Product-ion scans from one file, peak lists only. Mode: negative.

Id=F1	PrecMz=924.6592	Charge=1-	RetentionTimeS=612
78.959 | 31
96.970 | 100
//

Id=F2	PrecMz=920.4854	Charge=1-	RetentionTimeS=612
78.959 | 11
96.970 | 30
101.899 | 5
107.965 | 5
198.920 | 6
216.928 | 7
217.803 | 6
255.233 | 100
266.996 | 6
307.264 | 10
335.297 | 8
702.547 | 26
//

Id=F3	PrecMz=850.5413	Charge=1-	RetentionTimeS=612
132.937 | 6
154.853 | 6
156.144 | 5
185.238 | 5
287.992 | 6
291.742 | 7
305.249 | 100
530.666 | 7
752.562 | 30
807.508 | 6
//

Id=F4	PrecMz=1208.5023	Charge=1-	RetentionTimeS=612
198.918 | 17
216.928 | 27
268.281 | 16
300.866 | 69
318.875 | 100
336.889 | 28
383.052 | 14
536.346 | 12
604.854 | 18
632.593 | 13
661.129 | 14
1085.746 | 13
//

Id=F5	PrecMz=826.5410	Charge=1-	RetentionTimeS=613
78.959 | 3
96.970 | 3
140.011 | 2
281.249 | 100
282.252 | 3
309.280 | 34
436.284 | 3
446.305 | 4
464.316 | 9
728.562 | 29
729.566 | 3
//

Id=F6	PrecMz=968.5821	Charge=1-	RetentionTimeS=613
78.959 | 32
96.970 | 100
176.936 | 20
194.947 | 16
240.734 | 3
281.249 | 18
295.985 | 3
309.280 | 3
411.777 | 3
//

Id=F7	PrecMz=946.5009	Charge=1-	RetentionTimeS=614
67.981 | 2
78.959 | 11
96.970 | 22
198.918 | 12
216.929 | 4
281.249 | 100
309.280 | 24
399.105 | 2
446.296 | 3
464.104 | 2
464.311 | 5
511.224 | 3
568.758 | 3
631.506 | 2
694.969 | 2
728.565 | 47
729.569 | 3
848.524 | 22
855.061 | 3
//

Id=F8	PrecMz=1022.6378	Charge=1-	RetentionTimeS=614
74.943 | 3
78.959 | 33
96.970 | 100
113.911 | 4
176.937 | 19
194.946 | 7
281.245 | 4
292.931 | 4
321.165 | 3
389.331 | 4
609.718 | 4
728.563 | 6
//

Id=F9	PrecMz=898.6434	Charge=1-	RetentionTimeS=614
78.959 | 31
96.970 | 100
//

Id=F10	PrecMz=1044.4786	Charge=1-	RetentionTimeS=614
78.959 | 25
96.970 | 41
194.946 | 4
198.918 | 47
216.929 | 74
281.249 | 100
342.962 | 4
464.315 | 6
728.563 | 51
848.523 | 58
902.286 | 5
//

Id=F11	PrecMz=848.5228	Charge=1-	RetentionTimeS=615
75.998 | 3
78.959 | 3
96.970 | 2
281.249 | 100
309.279 | 4
456.848 | 5
464.313 | 5
581.142 | 3
661.085 | 3
728.563 | 15
//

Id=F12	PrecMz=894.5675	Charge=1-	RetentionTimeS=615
78.959 | 5
96.970 | 8
140.012 | 4
283.265 | 41
333.280 | 100
334.284 | 4
480.309 | 4
796.589 | 28
//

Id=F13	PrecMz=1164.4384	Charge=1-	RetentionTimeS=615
96.970 | 13
152.996 | 100
171.007 | 3
198.918 | 6
216.928 | 5
253.218 | 30
254.221 | 4
281.249 | 59
281.277 | 5
282.253 | 5
300.866 | 16
318.876 | 15
336.888 | 13
389.212 | 5
407.219 | 3
435.252 | 17
458.762 | 3
671.467 | 14
728.563 | 12
848.515 | 3
950.481 | 9
1016.665 | 3
//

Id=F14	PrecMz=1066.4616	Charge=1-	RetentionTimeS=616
78.959 | 44
96.970 | 74
168.964 | 5
171.054 | 5
176.936 | 11
194.946 | 20
198.918 | 12
216.928 | 7
281.249 | 100
300.866 | 29
318.877 | 22
332.111 | 7
464.313 | 7
728.568 | 38
848.510 | 9
870.592 | 8
950.472 | 23
//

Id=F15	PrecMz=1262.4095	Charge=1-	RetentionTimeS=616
96.970 | 18
182.829 | 11
194.946 | 11
216.929 | 43
225.160 | 10
281.250 | 53
300.866 | 59
315.341 | 11
318.877 | 86
325.010 | 9
336.887 | 100
370.417 | 10
728.567 | 57
848.529 | 19
950.474 | 37
968.483 | 39
//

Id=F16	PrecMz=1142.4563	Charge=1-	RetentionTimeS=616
89.998 | 7
96.969 | 14
175.901 | 7
198.918 | 35
216.928 | 100
240.137 | 7
281.249 | 65
314.904 | 10
344.680 | 7
355.085 | 8
514.331 | 8
728.565 | 43
848.519 | 69
//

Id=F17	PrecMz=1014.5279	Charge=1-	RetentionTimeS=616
73.026 | 6
78.958 | 6
96.970 | 20
198.918 | 7
283.265 | 27
333.280 | 100
796.587 | 41
916.553 | 13
//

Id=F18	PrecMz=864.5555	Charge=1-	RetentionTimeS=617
281.247 | 13
305.250 | 11
319.263 | 100
333.280 | 49
464.313 | 10
615.647 | 11
723.667 | 8
766.578 | 38
//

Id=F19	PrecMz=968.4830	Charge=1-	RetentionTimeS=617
78.959 | 26
96.970 | 72
97.031 | 6
110.097 | 7
176.936 | 9
281.249 | 100
587.748 | 8
604.246 | 8
728.560 | 34
757.216 | 8
802.733 | 7
//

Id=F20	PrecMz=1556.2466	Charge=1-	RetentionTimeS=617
133.236 | 8
226.871 | 12
281.249 | 100
282.250 | 17
288.080 | 11
340.193 | 15
428.580 | 15
729.557 | 27
732.556 | 16
1196.266 | 18
//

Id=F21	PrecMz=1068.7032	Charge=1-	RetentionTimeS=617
78.959 | 48
93.030 | 3
95.054 | 4
96.970 | 100
171.015 | 4
406.841 | 4
480.450 | 4
510.720 | 4
538.244 | 4
553.673 | 4
739.415 | 5
//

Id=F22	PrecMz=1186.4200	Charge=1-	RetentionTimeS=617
92.093 | 19
96.969 | 69
135.910 | 16
182.963 | 18
198.918 | 69
207.231 | 19
216.928 | 100
252.141 | 18
281.248 | 80
300.866 | 19
318.877 | 20
349.181 | 24
402.812 | 20
420.824 | 27
772.790 | 23
843.187 | 22
1161.094 | 21
//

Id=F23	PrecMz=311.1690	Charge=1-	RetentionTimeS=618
180.167 | 1
183.013 | 3
311.169 | 100
//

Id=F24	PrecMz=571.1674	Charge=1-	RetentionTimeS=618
78.959 | 2
127.910 | 2
473.190 | 100
474.195 | 3
491.202 | 5
532.174 | 2
//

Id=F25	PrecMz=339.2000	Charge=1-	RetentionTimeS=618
63.954 | 2
71.024 | 2
264.210 | 3
339.200 | 100
//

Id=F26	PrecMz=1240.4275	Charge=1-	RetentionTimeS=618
154.017 | 16
198.919 | 21
216.929 | 100
281.249 | 29
309.765 | 19
314.907 | 69
437.724 | 22
673.703 | 22
728.563 | 76
848.527 | 41
1018.366 | 23
1094.136 | 24
//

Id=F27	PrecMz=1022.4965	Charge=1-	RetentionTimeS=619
96.970 | 95
194.946 | 100
214.039 | 32
281.249 | 45
292.118 | 29
318.306 | 27
333.987 | 31
444.755 | 33
485.768 | 31
491.963 | 33
501.508 | 30
508.274 | 28
540.959 | 31
595.199 | 28
596.636 | 30
728.558 | 63
//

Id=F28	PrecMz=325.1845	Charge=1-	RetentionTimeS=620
91.316 | 2
147.830 | 1
183.013 | 4
325.185 | 100
//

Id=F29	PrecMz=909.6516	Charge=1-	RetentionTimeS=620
78.959 | 34
96.970 | 100
168.043 | 5
797.660 | 12
//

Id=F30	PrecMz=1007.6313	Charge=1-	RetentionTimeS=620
78.959 | 36
96.970 | 100
176.936 | 9
528.779 | 2
797.647 | 14
909.650 | 18
1002.069 | 3
//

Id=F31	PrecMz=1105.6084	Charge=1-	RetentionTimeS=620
78.959 | 38
92.969 | 3
96.970 | 100
110.117 | 3
170.909 | 3
176.936 | 7
194.947 | 7
557.238 | 4
594.575 | 4
637.574 | 4
758.823 | 4
797.655 | 20
909.654 | 41
//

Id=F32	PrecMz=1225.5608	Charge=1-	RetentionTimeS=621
96.970 | 32
198.918 | 58
216.928 | 100
242.058 | 3
314.907 | 15
740.268 | 4
923.297 | 3
946.781 | 3
1054.043 | 3
1102.743 | 3
//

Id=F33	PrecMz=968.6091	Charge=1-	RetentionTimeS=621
78.959 | 20
96.970 | 35
101.941 | 7
122.937 | 7
152.996 | 38
221.758 | 10
281.249 | 72
365.342 | 100
391.929 | 10
501.334 | 40
577.834 | 8
724.501 | 11
783.591 | 80
870.625 | 42
878.175 | 9
900.626 | 11
//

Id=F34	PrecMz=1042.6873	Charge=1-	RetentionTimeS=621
76.037 | 2
78.959 | 47
96.970 | 100
100.857 | 3
102.141 | 3
237.761 | 3
540.757 | 3
765.646 | 3
//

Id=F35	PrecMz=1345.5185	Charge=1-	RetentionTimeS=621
96.969 | 18
139.141 | 9
198.918 | 15
216.929 | 46
257.176 | 10
300.867 | 65
318.877 | 100
336.887 | 88
341.280 | 9
798.098 | 10
909.682 | 11
1157.316 | 11
//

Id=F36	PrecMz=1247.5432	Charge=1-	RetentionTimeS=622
96.969 | 17
107.110 | 8
198.918 | 15
216.929 | 41
300.867 | 97
318.878 | 100
336.888 | 45
748.518 | 9
1073.594 | 10
1171.869 | 9
1182.401 | 11
1188.366 | 9
//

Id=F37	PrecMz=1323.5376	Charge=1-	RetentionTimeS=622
96.970 | 25
100.873 | 7
119.120 | 6
178.791 | 7
198.918 | 56
216.928 | 100
310.082 | 7
318.150 | 7
342.656 | 8
570.501 | 8
634.606 | 9
1147.036 | 8
//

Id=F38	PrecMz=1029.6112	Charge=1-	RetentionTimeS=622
78.959 | 51
89.118 | 8
96.038 | 8
96.970 | 100
198.918 | 94
216.929 | 78
305.315 | 10
538.080 | 11
739.127 | 9
816.642 | 11
//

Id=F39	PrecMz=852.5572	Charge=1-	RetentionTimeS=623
96.970 | 4
129.934 | 3
200.186 | 3
281.249 | 7
307.264 | 82
309.281 | 16
327.924 | 3
335.296 | 100
436.281 | 5
446.299 | 3
464.313 | 4
490.794 | 3
540.616 | 3
682.165 | 4
754.579 | 44
//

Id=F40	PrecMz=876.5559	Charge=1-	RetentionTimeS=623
60.965 | 4
96.970 | 5
155.917 | 4
240.226 | 4
287.274 | 8
331.265 | 100
350.713 | 5
362.799 | 5
464.314 | 22
536.782 | 4
642.949 | 5
778.578 | 39
//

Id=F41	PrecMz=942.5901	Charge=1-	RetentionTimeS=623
66.019 | 6
78.959 | 15
93.051 | 7
96.970 | 9
152.996 | 42
281.249 | 53
339.328 | 100
475.318 | 37
493.329 | 12
757.574 | 67
784.895 | 8
805.286 | 9
844.607 | 37
//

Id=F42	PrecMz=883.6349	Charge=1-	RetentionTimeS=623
78.959 | 29
96.970 | 100
771.642 | 8
883.627 | 2
//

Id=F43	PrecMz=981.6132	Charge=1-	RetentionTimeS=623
78.959 | 28
85.053 | 2
96.970 | 100
147.064 | 2
168.043 | 2
176.936 | 4
194.947 | 3
226.850 | 2
342.679 | 2
771.641 | 15
883.639 | 15
//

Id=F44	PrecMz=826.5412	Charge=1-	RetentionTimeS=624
78.959 | 3
96.970 | 3
169.192 | 2
253.217 | 4
260.756 | 2
281.249 | 100
282.252 | 4
336.885 | 2
446.298 | 3
464.314 | 9
728.559 | 33
//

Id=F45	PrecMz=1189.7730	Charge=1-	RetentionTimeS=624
103.046 | 3
138.900 | 3
152.996 | 100
279.233 | 39
281.249 | 39
415.227 | 13
435.251 | 21
497.105 | 3
609.312 | 3
697.483 | 16
826.762 | 4
966.625 | 3
1189.768 | 37
//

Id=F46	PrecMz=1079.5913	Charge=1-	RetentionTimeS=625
78.959 | 41
91.103 | 4
96.970 | 100
176.936 | 16
194.947 | 8
771.641 | 25
883.631 | 51
//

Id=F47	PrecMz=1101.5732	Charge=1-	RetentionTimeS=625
78.959 | 30
96.969 | 51
198.918 | 97
216.929 | 100
256.306 | 5
276.078 | 4
402.241 | 4
707.450 | 6
824.493 | 5
//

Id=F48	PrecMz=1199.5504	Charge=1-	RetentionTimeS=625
96.970 | 38
171.052 | 4
176.938 | 5
196.144 | 4
198.918 | 63
216.928 | 100
314.905 | 5
389.716 | 5
777.892 | 5
//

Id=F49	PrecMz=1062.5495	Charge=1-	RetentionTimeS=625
83.102 | 15
87.863 | 18
152.996 | 26
281.247 | 22
339.325 | 32
410.730 | 15
635.088 | 16
757.574 | 72
844.606 | 34
866.598 | 100
1006.092 | 22
//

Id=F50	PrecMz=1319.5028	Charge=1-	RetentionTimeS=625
96.951 | 10
96.970 | 24
194.857 | 13
216.927 | 25
300.867 | 86
318.877 | 100
336.888 | 75
619.099 | 15
806.871 | 12
926.115 | 12
931.651 | 11
//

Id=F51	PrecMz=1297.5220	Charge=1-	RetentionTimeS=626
96.969 | 36
105.002 | 8
116.842 | 8
181.975 | 7
198.918 | 50
214.874 | 9
216.928 | 100
389.206 | 11
//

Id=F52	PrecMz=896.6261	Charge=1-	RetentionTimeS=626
78.959 | 26
91.073 | 2
96.970 | 100
152.996 | 3
164.802 | 2
171.079 | 2
194.953 | 2
391.357 | 4
480.586 | 3
515.290 | 2
771.817 | 3
//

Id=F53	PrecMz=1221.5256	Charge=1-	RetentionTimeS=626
115.041 | 15
198.919 | 15
216.929 | 28
300.867 | 100
318.877 | 78
336.888 | 28
411.402 | 14
645.794 | 15
1043.725 | 20
1173.353 | 16
//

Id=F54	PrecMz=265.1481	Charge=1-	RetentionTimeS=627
91.316 | 2
96.960 | 31
265.148 | 100
//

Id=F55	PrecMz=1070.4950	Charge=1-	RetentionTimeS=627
78.959 | 17
92.872 | 11
96.970 | 25
198.919 | 20
216.929 | 59
307.264 | 100
477.067 | 16
531.707 | 16
550.230 | 13
754.577 | 58
874.537 | 75
//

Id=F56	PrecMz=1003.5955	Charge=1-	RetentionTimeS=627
73.021 | 13
96.970 | 100
147.062 | 13
189.206 | 15
198.918 | 82
200.787 | 13
216.929 | 69
312.332 | 13
379.344 | 15
430.220 | 14
834.535 | 19
//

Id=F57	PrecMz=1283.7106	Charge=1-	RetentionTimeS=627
96.970 | 9
103.969 | 10
152.996 | 21
175.015 | 9
181.968 | 9
253.216 | 11
281.249 | 48
303.730 | 10
304.105 | 11
315.294 | 10
343.933 | 10
348.844 | 9
914.264 | 14
941.388 | 15
1082.097 | 10
1116.814 | 11
1185.742 | 100
//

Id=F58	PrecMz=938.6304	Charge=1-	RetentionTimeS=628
65.990 | 4
78.959 | 25
96.970 | 100
326.249 | 5
452.152 | 7
529.194 | 5
787.529 | 5
791.741 | 5
//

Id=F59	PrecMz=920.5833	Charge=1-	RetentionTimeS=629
75.000 | 5
96.970 | 26
242.944 | 5
305.249 | 100
337.311 | 31
393.418 | 5
435.234 | 5
456.354 | 6
822.607 | 26
867.941 | 6
//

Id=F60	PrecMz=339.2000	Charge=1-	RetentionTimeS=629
54.944 | 2
96.107 | 2
339.200 | 100
//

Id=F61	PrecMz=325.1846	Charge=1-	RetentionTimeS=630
91.082 | 1
112.985 | 1
183.013 | 1
325.184 | 100
//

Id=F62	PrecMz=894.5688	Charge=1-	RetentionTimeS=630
113.155 | 7
305.248 | 100
311.296 | 35
537.163 | 7
796.590 | 27
//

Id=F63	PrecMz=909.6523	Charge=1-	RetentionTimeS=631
78.959 | 31
96.970 | 100
168.042 | 2
229.241 | 2
536.992 | 3
537.415 | 3
797.656 | 12
//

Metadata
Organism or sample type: Homo sapiens
MS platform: Thermo Q Exactive Orbitrap
Sample: strain: LNCaP AI; material: LNCaP AI cells; extract: butanol-methanol (1:1); method: negative polarity, reversed-phase C18; chromatography: Reversed phase; Acquity CSH C18 (100 x 2.1mm, 1.7um)
Dataset: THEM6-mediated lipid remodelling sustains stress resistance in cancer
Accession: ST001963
